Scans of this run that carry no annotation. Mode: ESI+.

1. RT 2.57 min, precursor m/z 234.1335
- 83.049 [3]
- 86.096 [32]
- 100.112 [4]
- 101.060 [4]
- 111.044 [23]
- 155.070 [48]
- 163.005 [4]
- 173.081 [56]
- 179.106 [6]
- 189.021 [17]
- 199.096 [9]
- 207.031 [4]
- 217.107 [100]
- 218.111 [4]

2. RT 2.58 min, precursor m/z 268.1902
- 98.984 [24]
- 118.028 [6]
- 163.076 [7]
- 177.090 [71]
- 195.101 [100]
- 257.907 [7]

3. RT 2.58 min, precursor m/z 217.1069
- 55.054 [5]
- 69.070 [12]
- 83.049 [22]
- 83.085 [4]
- 89.059 [4]
- 101.060 [12]
- 111.044 [49]
- 111.116 [4]
- 155.070 [100]
- 156.073 [6]
- 173.081 [87]
- 174.084 [4]
- 199.097 [8]
- 217.106 [60]

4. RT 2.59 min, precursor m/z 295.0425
- 74.007 [3]
- 80.024 [3]
- 80.028 [3]
- 88.929 [3]
- 96.036 [3]
- 115.039 [23]
- 129.018 [19]
- 149.023 [3]
- 157.050 [100]
- 158.054 [6]
- 191.146 [4]

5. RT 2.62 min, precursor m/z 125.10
- 55.054 [6]
- 56.965 [6]
- 69.033 [4]
- 78.997 [9]
- 79.054 [19]
- 81.070 [14]
- 83.049 [23]
- 84.937 [4]
- 84.960 [100]
- 89.940 [25]
- 107.085 [32]
- 107.950 [5]
- 111.020 [21]
- 125.096 [50]

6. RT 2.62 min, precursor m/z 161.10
- 75.026 [19]
- 84.960 [100]
- 92.052 [16]
- 97.969 [17]
- 98.961 [25]
- 99.969 [37]
- 101.950 [36]
- 113.964 [72]
- 114.956 [12]
- 115.964 [14]
- 117.070 [13]
- 117.979 [20]
- 118.032 [37]
- 133.065 [68]

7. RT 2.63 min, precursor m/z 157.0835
- 56.965 [23]
- 69.070 [21]
- 74.937 [24]
- 78.997 [12]
- 81.070 [8]
- 93.070 [12]
- 97.028 [11]
- 97.065 [15]
- 106.992 [19]
- 111.968 [27]
- 115.964 [100]
- 121.101 [9]
- 139.112 [9]
- 157.083 [78]

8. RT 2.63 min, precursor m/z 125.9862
- 67.054 [11]
- 67.935 [21]
- 79.054 [20]
- 80.992 [11]
- 81.034 [11]
- 81.070 [54]
- 83.049 [15]
- 84.960 [100]
- 85.945 [12]
- 89.940 [28]
- 99.003 [10]
- 107.085 [11]
- 109.065 [13]
- 109.101 [16]

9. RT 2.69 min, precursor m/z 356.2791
- 118.077 [16]
- 133.101 [3]
- 159.080 [2]
- 159.116 [3]
- 160.124 [4]
- 161.096 [100]
- 162.100 [8]
- 175.111 [7]
- 176.119 [34]
- 177.091 [43]
- 178.094 [2]
- 249.184 [83]
- 249.209 [3]
- 250.189 [9]

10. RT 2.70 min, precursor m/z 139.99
- 56.965 [31]
- 57.935 [14]
- 67.054 [21]
- 81.070 [21]
- 83.049 [16]
- 84.959 [14]
- 93.070 [17]
- 95.085 [46]
- 97.065 [13]
- 98.961 [100]
- 108.961 [28]
- 111.044 [13]
- 116.972 [38]
- 126.972 [30]

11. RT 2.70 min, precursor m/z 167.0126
- 59.049 [4]
- 73.065 [13]
- 84.960 [100]
- 103.955 [4]
- 105.963 [15]
- 107.085 [4]
- 108.961 [5]
- 111.021 [6]
- 124.956 [4]
- 125.986 [5]
- 126.972 [9]
- 142.967 [4]
- 149.023 [9]
- 149.045 [5]

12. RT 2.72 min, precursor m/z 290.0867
- 61.977 [3]
- 89.961 [3]
- 104.902 [4]
- 119.086 [4]
- 120.088 [5]
- 135.044 [6]
- 157.083 [5]
- 163.039 [100]
- 167.034 [4]
- 191.034 [20]
- 209.044 [15]
- 255.861 [4]

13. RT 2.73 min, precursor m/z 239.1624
- 59.049 [19]
- 89.060 [3]
- 91.054 [7]
- 97.977 [3]
- 105.033 [100]
- 119.085 [4]
- 149.061 [4]
- 149.978 [3]
- 163.075 [65]
- 164.080 [4]
- 206.111 [4]
- 221.084 [3]
- 235.149 [3]

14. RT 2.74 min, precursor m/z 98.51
- 56.965 [100]
- 61.007 [40]
- 70.013 [42]
- 71.049 [12]
- 71.060 [3]
- 72.937 [29]
- 77.999 [15]
- 78.999 [14]
- 79.018 [19]
- 79.054 [12]
- 81.070 [47]
- 87.004 [10]
- 88.004 [19]
- 90.947 [6]

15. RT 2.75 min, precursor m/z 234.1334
- 83.049 [7]
- 86.096 [23]
- 100.112 [3]
- 101.060 [5]
- 111.044 [19]
- 116.963 [3]
- 155.070 [35]
- 163.005 [8]
- 173.081 [57]
- 189.020 [15]
- 199.096 [8]
- 207.032 [8]
- 217.107 [100]
- 218.111 [9]

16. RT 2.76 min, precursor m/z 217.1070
- 55.054 [4]
- 69.070 [11]
- 83.049 [23]
- 89.059 [5]
- 101.060 [11]
- 111.044 [50]
- 111.116 [4]
- 128.951 [4]
- 155.070 [100]
- 156.074 [6]
- 173.081 [87]
- 174.084 [5]
- 199.096 [8]
- 217.107 [56]

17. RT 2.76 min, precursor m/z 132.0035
- 72.937 [100]
- 73.065 [12]
- 75.026 [17]
- 78.999 [13]
- 79.996 [9]
- 87.044 [10]
- 88.004 [20]
- 89.002 [9]
- 90.948 [8]
- 93.037 [3]
- 105.070 [3]
- 113.963 [66]
- 115.964 [33]
- 117.959 [16]

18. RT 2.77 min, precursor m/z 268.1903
- 51.054 [5]
- 98.984 [29]
- 161.096 [6]
- 177.091 [84]
- 195.101 [100]
- 196.105 [8]

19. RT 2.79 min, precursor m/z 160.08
- 55.935 [3]
- 56.942 [8]
- 72.937 [16]
- 75.026 [12]
- 92.053 [9]
- 97.969 [26]
- 101.950 [4]
- 113.964 [100]
- 117.070 [3]
- 118.032 [15]
- 127.979 [5]
- 133.065 [10]
- 136.042 [3]
- 141.958 [12]

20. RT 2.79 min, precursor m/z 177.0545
- 55.935 [9]
- 89.940 [5]
- 96.961 [33]
- 107.950 [7]
- 113.964 [11]
- 114.972 [9]
- 117.935 [17]
- 128.951 [30]
- 130.966 [4]
- 135.945 [11]
- 149.023 [100]
- 150.026 [6]
- 158.961 [5]
- 159.946 [4]

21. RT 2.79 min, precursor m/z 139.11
- 56.965 [68]
- 57.935 [13]
- 81.070 [14]
- 83.049 [34]
- 84.960 [38]
- 93.070 [30]
- 95.085 [8]
- 98.961 [100]
- 111.044 [14]
- 112.039 [15]
- 116.972 [32]
- 121.101 [25]
- 126.967 [14]
- 139.112 [43]

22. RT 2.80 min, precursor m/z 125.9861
- 67.054 [10]
- 67.935 [15]
- 79.054 [24]
- 80.993 [15]
- 81.033 [8]
- 81.070 [63]
- 84.937 [8]
- 84.960 [100]
- 85.945 [22]
- 89.940 [24]
- 107.085 [17]
- 109.028 [9]
- 109.065 [17]
- 109.101 [27]

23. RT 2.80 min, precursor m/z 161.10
- 75.026 [16]
- 84.960 [100]
- 92.053 [13]
- 97.969 [10]
- 98.961 [16]
- 99.969 [26]
- 101.950 [10]
- 113.964 [42]
- 114.965 [8]
- 115.964 [8]
- 117.980 [14]
- 118.032 [24]
- 125.986 [9]
- 133.065 [44]

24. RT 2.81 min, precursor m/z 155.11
- 67.054 [8]
- 72.937 [44]
- 81.070 [6]
- 90.948 [6]
- 93.070 [5]
- 95.085 [10]
- 101.950 [3]
- 109.101 [15]
- 113.964 [100]
- 119.085 [3]
- 127.979 [4]
- 137.096 [3]

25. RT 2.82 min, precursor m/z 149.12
- 59.049 [52]
- 65.038 [7]
- 72.937 [6]
- 73.065 [100]
- 89.940 [19]
- 93.033 [5]
- 104.009 [17]
- 105.033 [11]
- 112.956 [7]
- 113.940 [6]
- 121.028 [42]
- 122.019 [11]
- 130.966 [27]
- 132.003 [40]

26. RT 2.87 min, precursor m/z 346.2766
- 75.026 [100]
- 89.041 [2]
- 93.037 [7]
- 117.073 [15]
- 230.211 [5]
- 242.229 [5]
- 286.219 [57]
- 287.221 [8]
- 304.229 [26]
- 305.232 [4]

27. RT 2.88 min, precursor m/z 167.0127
- 59.049 [4]
- 73.065 [10]
- 84.960 [100]
- 85.945 [3]
- 105.963 [12]
- 107.085 [4]
- 109.065 [4]
- 111.020 [6]
- 124.956 [4]
- 125.986 [4]
- 126.972 [7]
- 142.967 [4]
- 149.024 [7]
- 149.045 [6]

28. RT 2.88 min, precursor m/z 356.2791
- 118.077 [20]
- 133.101 [3]
- 135.080 [2]
- 136.972 [3]
- 159.117 [3]
- 160.124 [8]
- 161.096 [100]
- 162.099 [4]
- 175.112 [4]
- 176.119 [32]
- 177.091 [40]
- 178.094 [3]
- 249.185 [81]
- 250.189 [9]

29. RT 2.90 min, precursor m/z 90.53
- 56.965 [100]
- 61.007 [8]
- 65.039 [19]
- 70.012 [12]
- 70.980 [4]
- 72.044 [2]
- 72.081 [12]
- 72.937 [20]
- 79.018 [2]

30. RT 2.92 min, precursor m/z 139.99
- 56.965 [30]
- 67.935 [18]
- 81.070 [18]
- 83.049 [17]
- 84.959 [14]
- 93.070 [17]
- 95.085 [39]
- 97.065 [12]
- 98.961 [100]
- 108.961 [25]
- 116.972 [33]
- 121.100 [9]
- 126.973 [29]
- 139.988 [13]

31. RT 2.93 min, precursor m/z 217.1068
- 55.054 [3]
- 69.070 [11]
- 83.049 [23]
- 89.059 [5]
- 101.060 [10]
- 111.044 [47]
- 111.117 [7]
- 127.076 [3]
- 155.070 [100]
- 156.074 [6]
- 173.081 [83]
- 174.084 [4]
- 199.097 [6]
- 217.106 [51]

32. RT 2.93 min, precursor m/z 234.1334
- 83.049 [7]
- 99.960 [3]
- 100.112 [5]
- 101.059 [7]
- 111.044 [24]
- 116.963 [3]
- 155.070 [41]
- 163.006 [6]
- 173.081 [52]
- 189.021 [14]
- 199.096 [9]
- 207.032 [6]
- 217.107 [100]
- 218.111 [7]

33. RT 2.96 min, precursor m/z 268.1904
- 80.115 [4]
- 98.984 [19]
- 136.948 [5]
- 161.096 [5]
- 177.090 [66]
- 195.101 [100]
- 204.997 [5]

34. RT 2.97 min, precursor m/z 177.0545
- 55.935 [8]
- 70.958 [4]
- 89.940 [5]
- 96.961 [31]
- 107.950 [7]
- 113.964 [8]
- 114.971 [9]
- 117.935 [13]
- 128.951 [31]
- 135.945 [10]
- 149.023 [100]
- 150.027 [7]
- 158.961 [4]
- 159.946 [3]

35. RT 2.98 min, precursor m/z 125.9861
- 56.965 [11]
- 67.935 [17]
- 79.054 [19]
- 80.993 [16]
- 81.070 [55]
- 84.937 [7]
- 84.960 [100]
- 85.065 [5]
- 85.945 [16]
- 89.940 [36]
- 107.950 [5]
- 108.962 [6]
- 109.065 [15]
- 109.101 [22]

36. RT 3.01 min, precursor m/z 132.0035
- 72.937 [100]
- 73.065 [16]
- 75.026 [18]
- 78.999 [11]
- 79.996 [6]
- 87.044 [10]
- 88.004 [17]
- 89.002 [6]
- 90.948 [8]
- 98.961 [2]
- 105.070 [9]
- 113.964 [72]
- 115.964 [22]
- 117.959 [13]

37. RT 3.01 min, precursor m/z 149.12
- 59.049 [51]
- 73.065 [100]
- 84.960 [9]
- 89.940 [22]
- 93.034 [7]
- 104.009 [18]
- 105.033 [11]
- 112.955 [8]
- 113.940 [6]
- 121.028 [40]
- 122.019 [12]
- 130.966 [34]
- 131.049 [6]
- 132.003 [44]

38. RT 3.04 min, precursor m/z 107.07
- 56.965 [18]
- 79.054 [84]
- 91.054 [100]
- 93.057 [14]
- 105.070 [57]

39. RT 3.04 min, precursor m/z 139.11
- 56.965 [65]
- 69.070 [16]
- 79.054 [16]
- 81.070 [7]
- 83.049 [37]
- 84.960 [41]
- 93.070 [28]
- 95.085 [15]
- 97.065 [15]
- 98.961 [100]
- 111.044 [16]
- 116.972 [36]
- 121.101 [21]
- 139.112 [50]

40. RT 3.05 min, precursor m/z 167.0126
- 59.049 [4]
- 73.065 [12]
- 84.960 [100]
- 105.963 [14]
- 107.085 [5]
- 108.961 [4]
- 111.021 [6]
- 124.956 [5]
- 125.964 [5]
- 125.986 [6]
- 126.972 [5]
- 142.967 [6]
- 149.023 [8]
- 149.045 [5]

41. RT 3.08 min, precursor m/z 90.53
- 56.965 [100]
- 61.007 [8]
- 65.039 [20]
- 66.913 [2]
- 70.013 [13]
- 70.980 [3]
- 72.081 [13]
- 72.937 [28]
- 79.018 [8]

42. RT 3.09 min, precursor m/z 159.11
- 55.935 [10]
- 56.942 [7]
- 72.044 [32]
- 72.937 [17]
- 75.026 [10]
- 92.052 [6]
- 96.961 [14]
- 97.969 [25]
- 113.964 [100]
- 114.055 [11]
- 117.935 [7]
- 118.032 [13]
- 128.951 [13]
- 141.958 [13]

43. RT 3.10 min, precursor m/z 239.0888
- 59.049 [21]
- 87.966 [3]
- 91.054 [6]
- 101.080 [4]
- 105.033 [100]
- 142.054 [4]
- 149.059 [4]
- 162.969 [6]
- 163.075 [62]
- 189.832 [4]
- 237.062 [4]
- 239.089 [31]

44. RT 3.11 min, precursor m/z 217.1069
- 55.054 [3]
- 69.070 [12]
- 83.049 [20]
- 89.060 [5]
- 101.060 [11]
- 111.044 [53]
- 111.116 [6]
- 128.951 [4]
- 155.070 [100]
- 156.073 [7]
- 173.081 [90]
- 174.084 [7]
- 199.096 [9]
- 217.107 [62]

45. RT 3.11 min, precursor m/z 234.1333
- 83.049 [8]
- 100.112 [8]
- 101.060 [7]
- 111.044 [18]
- 155.070 [41]
- 163.005 [4]
- 173.081 [59]
- 189.021 [13]
- 193.931 [4]
- 199.096 [7]
- 207.031 [8]
- 217.107 [100]
- 217.128 [4]
- 218.111 [10]

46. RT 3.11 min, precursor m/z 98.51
- 56.965 [100]
- 61.007 [33]
- 70.013 [43]
- 70.980 [6]
- 71.049 [18]
- 72.937 [24]
- 77.999 [13]
- 78.999 [14]
- 79.018 [16]
- 79.054 [13]
- 81.070 [40]
- 87.004 [10]
- 88.004 [16]
- 90.948 [6]

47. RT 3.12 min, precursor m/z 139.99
- 56.965 [28]
- 67.054 [14]
- 67.935 [16]
- 81.070 [24]
- 83.049 [17]
- 84.960 [16]
- 93.070 [14]
- 95.085 [48]
- 97.065 [36]
- 98.961 [100]
- 108.961 [30]
- 116.972 [40]
- 126.973 [32]
- 139.988 [17]

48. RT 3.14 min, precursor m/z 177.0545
- 55.935 [10]
- 70.958 [5]
- 89.940 [6]
- 96.961 [37]
- 107.950 [7]
- 113.963 [9]
- 114.971 [12]
- 117.935 [15]
- 128.951 [32]
- 135.945 [11]
- 149.023 [100]
- 150.026 [5]
- 158.961 [5]
- 159.946 [4]

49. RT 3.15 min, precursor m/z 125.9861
- 67.054 [10]
- 67.935 [24]
- 79.054 [20]
- 80.993 [7]
- 81.033 [17]
- 81.070 [68]
- 84.937 [11]
- 84.960 [100]
- 85.945 [15]
- 89.940 [28]
- 108.961 [9]
- 109.065 [19]
- 109.101 [25]
- 111.020 [8]

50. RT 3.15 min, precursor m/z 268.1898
- 96.882 [4]
- 98.984 [22]
- 169.088 [5]
- 177.091 [73]
- 195.101 [100]
- 261.066 [7]

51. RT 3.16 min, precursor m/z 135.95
- 72.937 [4]
- 73.065 [100]
- 74.068 [10]
- 74.953 [3]
- 89.060 [23]
- 118.032 [5]

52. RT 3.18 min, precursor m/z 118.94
- 56.942 [4]
- 56.965 [4]
- 58.065 [4]
- 72.937 [5]
- 75.026 [10]
- 77.005 [3]
- 77.023 [5]
- 78.999 [4]
- 88.004 [9]
- 91.054 [100]
- 100.956 [3]
- 102.013 [4]
- 115.964 [15]
- 118.943 [3]

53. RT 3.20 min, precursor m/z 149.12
- 59.049 [59]
- 65.038 [7]
- 73.065 [100]
- 84.960 [8]
- 89.940 [17]
- 93.033 [7]
- 104.008 [15]
- 105.033 [11]
- 112.956 [6]
- 113.940 [6]
- 121.028 [43]
- 122.019 [8]
- 130.966 [28]
- 132.003 [36]

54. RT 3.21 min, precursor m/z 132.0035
- 72.937 [100]
- 73.065 [16]
- 75.026 [19]
- 78.999 [9]
- 79.996 [6]
- 87.044 [8]
- 88.004 [12]
- 89.002 [3]
- 90.947 [9]
- 105.070 [8]
- 113.964 [78]
- 114.965 [3]
- 115.964 [22]
- 117.959 [10]

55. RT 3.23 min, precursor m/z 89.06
- 56.965 [85]
- 61.029 [86]
- 70.065 [82]
- 72.044 [100]
- 72.081 [39]
- 89.060 [38]

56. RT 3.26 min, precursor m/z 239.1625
- 51.036 [3]
- 52.965 [3]
- 59.049 [31]
- 91.005 [4]
- 91.054 [6]
- 103.075 [5]
- 105.033 [100]
- 139.003 [5]
- 149.133 [4]
- 157.049 [5]
- 163.075 [73]
- 181.032 [4]
- 198.104 [4]
- 203.093 [4]

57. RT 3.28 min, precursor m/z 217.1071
- 55.054 [7]
- 69.070 [11]
- 83.049 [22]
- 89.059 [5]
- 101.060 [11]
- 111.044 [54]
- 111.117 [5]
- 129.070 [4]
- 155.070 [100]
- 156.073 [4]
- 173.081 [88]
- 174.084 [4]
- 199.096 [6]
- 217.107 [65]

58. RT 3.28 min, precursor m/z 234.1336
- 83.049 [6]
- 100.112 [8]
- 101.060 [3]
- 111.044 [20]
- 116.963 [2]
- 144.994 [3]
- 145.966 [2]
- 155.070 [37]
- 163.005 [3]
- 173.081 [53]
- 189.020 [16]
- 199.097 [8]
- 207.032 [6]
- 217.107 [100]

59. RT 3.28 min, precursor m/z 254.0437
- 90.076 [6]
- 169.933 [12]
- 195.912 [52]
- 213.922 [100]
- 223.011 [8]

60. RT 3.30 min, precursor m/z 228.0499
- 55.935 [20]
- 73.945 [14]
- 95.013 [28]
- 96.961 [35]
- 101.965 [18]
- 105.935 [17]
- 113.963 [14]
- 114.971 [15]
- 128.951 [35]
- 135.945 [15]
- 145.929 [95]
- 145.954 [19]
- 163.940 [100]
- 182.045 [13]

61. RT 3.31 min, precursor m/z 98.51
- 56.965 [100]
- 61.007 [37]
- 70.013 [41]
- 70.980 [7]
- 71.049 [17]
- 72.937 [26]
- 77.999 [9]
- 78.999 [7]
- 79.018 [15]
- 79.054 [13]
- 81.070 [58]
- 87.004 [8]
- 88.004 [13]
- 90.948 [11]

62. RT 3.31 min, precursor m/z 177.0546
- 55.935 [9]
- 70.958 [6]
- 89.940 [6]
- 96.961 [37]
- 107.950 [6]
- 113.964 [9]
- 114.971 [11]
- 117.935 [15]
- 128.951 [32]
- 135.945 [11]
- 149.023 [100]
- 150.027 [6]
- 158.961 [5]
- 159.946 [3]

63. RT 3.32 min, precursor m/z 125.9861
- 56.965 [8]
- 67.054 [15]
- 67.935 [24]
- 71.929 [16]
- 79.054 [26]
- 80.993 [8]
- 81.070 [64]
- 83.049 [9]
- 84.960 [100]
- 85.946 [26]
- 89.940 [45]
- 108.961 [9]
- 109.064 [18]
- 109.101 [20]

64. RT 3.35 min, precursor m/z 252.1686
- 59.049 [10]
- 66.972 [5]
- 75.877 [5]
- 82.074 [5]
- 105.034 [6]
- 120.057 [100]
- 121.060 [14]
- 123.937 [7]
- 149.023 [83]
- 150.027 [8]
- 152.047 [27]
- 155.128 [6]
- 194.965 [8]
- 212.038 [7]

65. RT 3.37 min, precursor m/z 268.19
- 61.039 [5]
- 64.064 [7]
- 89.041 [6]
- 98.984 [15]
- 163.075 [7]
- 177.091 [88]
- 178.095 [8]
- 195.101 [100]

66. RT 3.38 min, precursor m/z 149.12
- 59.049 [58]
- 65.038 [7]
- 73.065 [100]
- 84.959 [6]
- 89.940 [23]
- 93.033 [7]
- 104.008 [13]
- 105.033 [11]
- 113.940 [7]
- 121.028 [44]
- 122.019 [10]
- 130.966 [35]
- 131.049 [7]
- 132.003 [41]

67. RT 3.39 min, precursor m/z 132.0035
- 57.935 [3]
- 72.937 [100]
- 73.065 [13]
- 75.026 [19]
- 78.999 [9]
- 79.997 [2]
- 87.044 [11]
- 88.004 [12]
- 89.002 [9]
- 90.948 [10]
- 105.070 [3]
- 113.964 [72]
- 115.964 [30]
- 117.960 [15]

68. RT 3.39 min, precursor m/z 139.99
- 56.965 [27]
- 67.935 [19]
- 79.054 [12]
- 81.070 [16]
- 83.049 [15]
- 84.960 [21]
- 93.070 [17]
- 95.085 [41]
- 98.961 [100]
- 108.961 [28]
- 111.044 [13]
- 116.972 [36]
- 126.972 [36]
- 139.988 [12]

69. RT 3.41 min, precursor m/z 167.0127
- 59.049 [5]
- 73.065 [14]
- 84.960 [100]
- 105.963 [13]
- 107.085 [5]
- 108.961 [4]
- 111.020 [7]
- 124.956 [6]
- 125.964 [3]
- 125.986 [5]
- 126.972 [6]
- 142.967 [6]
- 149.023 [6]
- 149.044 [5]

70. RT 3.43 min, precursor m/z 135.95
- 56.942 [4]
- 72.937 [5]
- 73.065 [100]
- 74.068 [8]
- 74.952 [3]
- 75.026 [4]
- 89.060 [20]
- 118.032 [4]

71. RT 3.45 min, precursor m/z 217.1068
- 55.054 [5]
- 69.070 [13]
- 83.049 [23]
- 89.059 [5]
- 101.060 [12]
- 111.044 [56]
- 111.117 [6]
- 143.117 [5]
- 155.070 [100]
- 156.074 [5]
- 173.081 [89]
- 174.084 [5]
- 199.096 [8]
- 217.106 [59]

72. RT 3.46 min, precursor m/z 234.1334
- 83.049 [6]
- 100.112 [6]
- 101.059 [6]
- 111.044 [23]
- 117.971 [5]
- 155.070 [45]
- 163.005 [9]
- 173.081 [65]
- 179.106 [3]
- 189.021 [19]
- 199.097 [9]
- 207.032 [3]
- 217.107 [100]
- 218.111 [10]

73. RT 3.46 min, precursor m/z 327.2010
- 51.054 [3]
- 51.058 [3]
- 75.026 [34]
- 89.060 [30]
- 98.984 [100]
- 133.086 [10]
- 233.036 [16]
- 236.161 [4]
- 286.221 [7]
- 298.982 [4]

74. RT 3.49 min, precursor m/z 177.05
- 55.935 [8]
- 70.958 [6]
- 89.940 [6]
- 96.961 [42]
- 107.950 [8]
- 113.964 [12]
- 114.971 [11]
- 117.935 [17]
- 128.951 [37]
- 135.945 [12]
- 141.958 [4]
- 149.023 [100]
- 150.027 [7]
- 158.961 [8]

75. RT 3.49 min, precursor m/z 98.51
- 56.965 [100]
- 61.007 [40]
- 70.013 [43]
- 70.980 [7]
- 71.049 [12]
- 72.937 [22]
- 77.999 [11]
- 78.999 [12]
- 79.018 [10]
- 79.054 [10]
- 81.070 [41]
- 87.004 [9]
- 88.004 [10]
- 90.947 [9]

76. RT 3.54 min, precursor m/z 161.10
- 72.937 [13]
- 75.026 [24]
- 84.960 [100]
- 92.052 [18]
- 97.968 [15]
- 98.961 [17]
- 99.969 [31]
- 113.964 [70]
- 114.965 [10]
- 117.070 [10]
- 117.980 [23]
- 118.032 [35]
- 125.986 [12]
- 133.065 [63]

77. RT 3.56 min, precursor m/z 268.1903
- 64.085 [6]
- 75.955 [5]
- 85.062 [6]
- 98.984 [15]
- 171.958 [6]
- 177.091 [88]
- 195.101 [100]

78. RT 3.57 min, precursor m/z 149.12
- 59.049 [53]
- 65.039 [6]
- 73.065 [100]
- 84.959 [6]
- 89.940 [16]
- 93.033 [5]
- 104.008 [14]
- 105.033 [9]
- 112.955 [6]
- 113.940 [5]
- 121.028 [35]
- 122.019 [8]
- 130.966 [25]
- 132.003 [37]

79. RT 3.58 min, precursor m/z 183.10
- 56.942 [6]
- 72.937 [12]
- 95.085 [3]
- 97.969 [36]
- 98.984 [4]
- 105.034 [4]
- 113.964 [100]
- 114.966 [3]
- 123.080 [3]
- 127.979 [6]
- 137.096 [3]
- 141.958 [47]
- 165.091 [4]
- 183.102 [2]

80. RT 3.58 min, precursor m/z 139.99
- 56.965 [34]
- 57.935 [14]
- 67.054 [15]
- 67.935 [12]
- 81.070 [20]
- 83.049 [28]
- 84.960 [17]
- 93.070 [20]
- 95.085 [39]
- 98.961 [100]
- 108.961 [29]
- 111.044 [7]
- 116.972 [32]
- 126.973 [33]

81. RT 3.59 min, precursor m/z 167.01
- 59.049 [4]
- 73.065 [13]
- 84.960 [100]
- 105.033 [3]
- 105.963 [12]
- 107.085 [4]
- 108.961 [5]
- 111.020 [8]
- 121.101 [4]
- 125.986 [4]
- 126.972 [6]
- 142.967 [5]
- 149.024 [6]
- 149.044 [5]

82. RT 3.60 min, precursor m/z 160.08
- 55.935 [3]
- 56.942 [9]
- 72.937 [16]
- 75.026 [11]
- 92.052 [8]
- 96.961 [4]
- 97.969 [24]
- 113.963 [100]
- 118.032 [18]
- 127.979 [6]
- 128.950 [3]
- 133.065 [10]
- 136.042 [3]
- 141.958 [11]

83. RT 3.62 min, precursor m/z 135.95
- 56.942 [4]
- 72.937 [5]
- 73.065 [100]
- 74.068 [8]
- 74.953 [3]
- 89.060 [20]
- 90.947 [4]
- 117.091 [2]
- 118.032 [5]

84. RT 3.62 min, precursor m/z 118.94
- 56.942 [5]
- 56.965 [4]
- 58.065 [3]
- 61.007 [3]
- 72.937 [5]
- 75.026 [4]
- 76.026 [3]
- 77.023 [3]
- 91.054 [100]
- 92.057 [4]
- 100.957 [3]
- 102.013 [5]
- 115.964 [20]
- 118.943 [3]

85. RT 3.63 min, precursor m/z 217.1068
- 69.070 [13]
- 83.049 [25]
- 101.060 [10]
- 111.044 [54]
- 111.117 [6]
- 127.075 [5]
- 155.070 [100]
- 156.074 [6]
- 165.090 [6]
- 173.081 [85]
- 174.084 [5]
- 183.102 [20]
- 199.096 [9]
- 217.107 [61]

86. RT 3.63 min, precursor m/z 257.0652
- 51.998 [2]
- 80.095 [3]
- 89.009 [3]
- 105.034 [3]
- 107.049 [31]
- 119.049 [51]
- 147.044 [100]
- 148.048 [6]
- 175.040 [6]

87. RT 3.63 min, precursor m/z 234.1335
- 83.049 [4]
- 100.112 [6]
- 101.060 [3]
- 111.044 [21]
- 116.963 [2]
- 144.995 [3]
- 155.070 [41]
- 163.005 [4]
- 173.081 [56]
- 189.021 [13]
- 199.097 [7]
- 207.032 [6]
- 217.107 [100]
- 218.111 [8]

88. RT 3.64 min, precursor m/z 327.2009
- 57.950 [4]
- 75.026 [27]
- 89.060 [73]
- 98.984 [100]
- 117.073 [4]
- 133.086 [30]
- 233.037 [8]

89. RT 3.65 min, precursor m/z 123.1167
- 55.935 [5]
- 56.965 [40]
- 61.007 [68]
- 67.054 [6]
- 70.013 [100]
- 77.020 [5]
- 79.018 [37]
- 79.054 [23]
- 81.070 [36]
- 95.049 [26]
- 95.086 [7]
- 96.044 [6]
- 105.033 [4]
- 123.117 [18]

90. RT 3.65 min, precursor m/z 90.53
- 56.965 [100]
- 61.007 [6]
- 65.039 [13]
- 70.012 [7]
- 72.044 [3]
- 72.081 [16]
- 72.937 [26]
- 73.064 [2]

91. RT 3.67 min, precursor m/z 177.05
- 55.935 [8]
- 70.958 [5]
- 89.940 [5]
- 96.961 [34]
- 107.950 [7]
- 113.964 [8]
- 114.972 [10]
- 117.935 [15]
- 128.951 [33]
- 135.945 [12]
- 149.023 [100]
- 150.026 [7]
- 158.961 [7]
- 159.946 [5]

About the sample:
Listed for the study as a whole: Bacteria, Fungi
Acquired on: Q Exactive Plus
Extract: ethanol swab extract
Material: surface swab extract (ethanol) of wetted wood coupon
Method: reverse phase LC-MS/MS, Q Exactive Plus
Dataset: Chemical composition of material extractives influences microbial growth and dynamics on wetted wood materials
